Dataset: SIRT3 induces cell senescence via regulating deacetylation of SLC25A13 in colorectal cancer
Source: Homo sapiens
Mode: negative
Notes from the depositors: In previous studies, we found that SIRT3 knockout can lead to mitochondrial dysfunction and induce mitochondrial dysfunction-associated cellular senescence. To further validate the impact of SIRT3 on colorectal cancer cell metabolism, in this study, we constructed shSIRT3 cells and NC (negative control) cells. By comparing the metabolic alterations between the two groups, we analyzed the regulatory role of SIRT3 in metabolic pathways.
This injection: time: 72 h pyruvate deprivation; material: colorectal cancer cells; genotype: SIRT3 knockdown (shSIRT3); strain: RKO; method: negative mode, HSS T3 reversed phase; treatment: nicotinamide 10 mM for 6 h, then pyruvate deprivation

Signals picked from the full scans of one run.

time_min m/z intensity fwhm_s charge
13.48 571.4674 3.2e5 4 -
13.48 186.9325 3.0e5 17 -
13.48 119.9218 3.0e5 3 -
13.48 165.9275 2.9e5 3 -
13.48 393.1704 2.7e5 5 -
13.49 716.5208 2.1e6 7 1
13.49 748.5099 1.9e6 6 1
13.49 578.2165 1.9e6 5 1
13.49 714.5053 1.7e6 8 1
13.49 810.5263 1.7e6 4 1
13.49 800.5420 1.5e6 6 1
13.49 628.2164 1.4e6 3 -
13.49 91.9193 1.4e6 4 -
13.49 568.3598 1.2e6 7 1
13.49 522.2820 1.1e6 4 -
13.49 148.9170 1.0e6 3 -
13.49 196.9203 9.4e5 4 -
13.49 569.2713 9.0e5 4 -
13.49 506.2869 7.0e5 4 -
13.49 524.2974 6.9e5 3 -
13.49 750.5244 6.9e5 10 1
13.49 223.9105 6.6e5 4 -
13.49 621.3026 6.5e5 3 -
13.49 496.2662 6.0e5 6 -
13.49 483.2714 5.9e5 4 -
13.49 688.4899 5.4e5 7 1
13.49 281.2471 5.4e5 6 -
13.49 528.2716 4.8e5 6 -
13.49 98.9050 4.3e5 6 -
13.49 590.3438 4.3e5 5 -
13.49 825.5458 4.1e5 5 -
13.49 511.3023 4.0e5 5 -
13.49 102.9313 3.9e5 5 -
13.49 791.5959 3.9e5 7 -
13.49 788.5777 3.5e5 7 -
13.49 686.4744 3.4e5 6 -
13.49 950.4937 3.4e5 4 -
13.49 738.5058 3.3e5 6 -
13.49 469.2555 3.1e5 5 -
13.49 850.5568 3.0e5 12 -
13.49 798.5257 2.6e5 6 -
13.49 855.6558 2.6e5 7 -
13.49 764.5775 2.5e5 12 -
13.49 435.2500 2.5e5 4 -
13.49 762.5264 2.5e5 8 -
13.49 790.5568 2.5e5 9 -
13.49 500.2768 2.2e5 9 -
13.49 86.2837 1.9e5 5 -
13.49 724.5255 1.8e5 4 -
13.49 89.1746 1.7e5 6 -
13.49 816.6103 1.7e5 5 -
13.51 159.8851 1.7e6 8 -
13.51 624.2220 1.4e6 5 -
13.51 228.9033 1.3e6 5 -
13.51 161.8830 1.1e6 8 -
13.51 309.8550 1.1e6 5 -
13.51 355.8480 1.1e6 8 -
13.51 480.3093 9.7e5 6 -
13.51 206.9712 9.4e5 9 -
13.51 745.5498 7.6e5 6 -
13.51 740.5208 7.3e5 9 1
13.51 760.5113 7.0e5 4 -
13.51 163.9270 6.7e5 18 -
13.51 310.8633 5.3e5 16 -
13.51 824.5419 4.2e5 13 -
13.51 328.8280 3.9e5 11 -
13.51 311.8506 3.9e5 4 -
13.51 182.9178 3.7e5 6 -
13.51 96.8359 3.0e5 15 -
13.51 719.5315 3.0e5 10 -
13.51 205.9218 2.9e5 17 -
13.51 724.1471 2.7e5 7 -
13.51 922.4712 2.2e5 7 -
13.51 329.0292 2.2e5 8 -
13.51 772.5114 2.1e5 5 -
13.51 536.2061 2.1e5 9 -
13.51 686.2585 2.0e5 6 -
13.51 934.4505 1.8e5 5 -
13.52 136.8614 1.4e6 11 -
13.52 484.7877 8.9e5 9 -
13.52 123.9001 7.2e5 9 -
13.52 153.8982 4.3e5 7 -
13.52 101.9230 2.8e5 20 -
13.52 163.8803 2.4e5 7 -
13.54 87.9234 1.3e6 15 -
13.54 258.9148 1.2e6 13 -
13.54 199.8853 9.6e5 11 -
13.54 222.9121 7.4e5 9 -
13.54 124.8893 4.2e5 18 -
13.54 404.8444 3.9e5 9 -
13.54 357.8431 3.3e5 5 -
13.54 455.7849 3.2e5 11 -
13.54 471.1126 2.7e5 7 -
13.54 178.9142 2.2e5 10 -
13.54 195.8929 2.1e5 8 -
13.54 346.0545 2.0e5 25 -
13.55 102.9469 1.4e6 15 -
13.55 168.8853 1.1e6 13 -
13.55 248.0789 1.0e6 16 2
13.55 334.8623 8.9e5 13 -
